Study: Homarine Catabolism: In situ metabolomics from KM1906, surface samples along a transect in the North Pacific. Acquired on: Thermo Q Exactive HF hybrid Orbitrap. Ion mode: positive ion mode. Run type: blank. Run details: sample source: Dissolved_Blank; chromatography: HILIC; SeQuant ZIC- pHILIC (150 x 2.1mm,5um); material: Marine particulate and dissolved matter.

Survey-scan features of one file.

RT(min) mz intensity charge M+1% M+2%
1.67 249.170 6.8e4 - - -
1.67 221.154 6.1e4 - - -
1.67 261.110 5.8e4 - - -
1.67 119.086 5.5e4 - - -
1.67 197.117 5.1e4 - - -
1.67 140.011 5.1e4 - - -
1.67 235.169 4.9e4 - - -
1.67 287.178 4.8e4 - - -
1.67 260.222 4.7e4 - - -
1.67 178.986 3.9e4 - - -
1.67 168.110 3.2e4 - - -
1.67 192.123 3.2e4 - - -
1.67 186.185 3.0e4 - - -
1.67 226.216 3.0e4 - - -
1.67 129.091 2.9e4 - - -
1.67 332.186 2.4e4 - - -
1.68 266.196 8.8e4 - - -
1.68 238.165 8.2e4 - - -
1.68 109.065 7.7e4 - - -
1.68 77.039 7.5e4 - - -
1.68 177.148 7.5e4 - - -
1.68 240.180 4.3e4 - - -
1.68 276.181 4.1e4 - - -
1.68 302.232 3.8e4 - - -
1.68 246.206 3.4e4 - - -
1.68 254.175 3.2e4 - - -
1.68 277.084 2.8e4 - - -
1.70 225.148 7.4e4 - - -
1.70 215.164 6.9e4 - - -
1.70 232.191 5.1e4 - - -
1.70 155.070 4.8e4 - - -
1.70 242.175 4.3e4 - - -
1.70 179.107 3.9e4 - - -
1.70 191.143 3.0e4 - - -
1.71 237.148 8.5e4 - - -
1.71 233.078 8.3e4 - - -
1.71 174.112 7.2e4 - - -
1.71 147.101 6.9e4 - - -
1.71 216.095 5.6e4 - - -
1.71 298.238 5.0e4 - - -
1.71 237.185 4.5e4 - - -
1.71 143.107 4.4e4 - - -
1.71 151.148 3.9e4 - - -
1.71 219.138 3.9e4 - - -
1.71 282.191 3.9e4 - - -
1.71 147.117 3.7e4 - - -
1.71 204.138 3.7e4 - - -
1.71 257.233 3.5e4 - - -
1.73 145.122 7.5e4 - - -
1.73 177.112 7.4e4 - - -
1.73 252.102 6.9e4 - - -
1.73 178.123 6.8e4 - - -
1.73 227.164 6.3e4 - - -
1.73 123.044 5.1e4 - - -
1.73 229.143 5.1e4 - - -
1.73 241.144 5.0e4 - - -
1.73 135.117 4.9e4 - - -
1.73 206.139 4.5e4 - - -
1.73 396.916 4.2e4 - - -
1.73 157.086 3.6e4 - - -
1.73 147.080 3.3e4 - - -
1.73 199.096 3.2e4 - - -
1.74 261.121 7.9e4 - - -
1.74 236.185 7.8e4 - - -
1.74 293.093 5.3e4 - - -
1.74 172.023 4.3e4 - - -
1.74 222.149 3.8e4 - - -
1.74 113.096 3.3e4 - - -
1.76 165.091 8.5e4 - - -
1.76 170.154 6.1e4 - - -
1.76 192.102 4.8e4 - - -
1.76 127.112 4.4e4 - - -
1.76 227.128 4.0e4 - - -
1.76 224.201 2.9e4 - - -
1.77 87.045 8.3e4 - - -
1.77 137.096 7.0e4 - - -
1.77 186.149 6.8e4 - - -
1.77 227.326 6.7e4 - - -
1.77 239.212 6.0e4 - - -
1.77 72.045 6.0e4 - - -
1.77 133.101 4.7e4 - - -
1.77 208.170 4.7e4 - - -
1.77 145.133 4.7e4 - - -
1.77 391.332 3.9e4 - - -
1.77 82.066 3.7e4 - - -
1.77 273.253 3.7e4 - - -
1.77 142.996 3.6e4 - - -
1.77 149.132 3.5e4 - - -
1.77 123.920 3.1e4 - - -
1.79 286.053 7.5e4 - - -
1.79 218.175 6.3e4 - - -
1.79 214.144 6.0e4 - - -
1.79 221.074 5.9e4 - - -
1.79 193.122 5.8e4 - - -
1.79 243.243 5.4e4 - - -
1.79 177.127 5.2e4 - - -
1.79 105.045 5.0e4 - - -
1.79 317.153 4.8e4 - - -
1.79 182.027 4.8e4 - - -
1.79 316.212 4.7e4 - - -
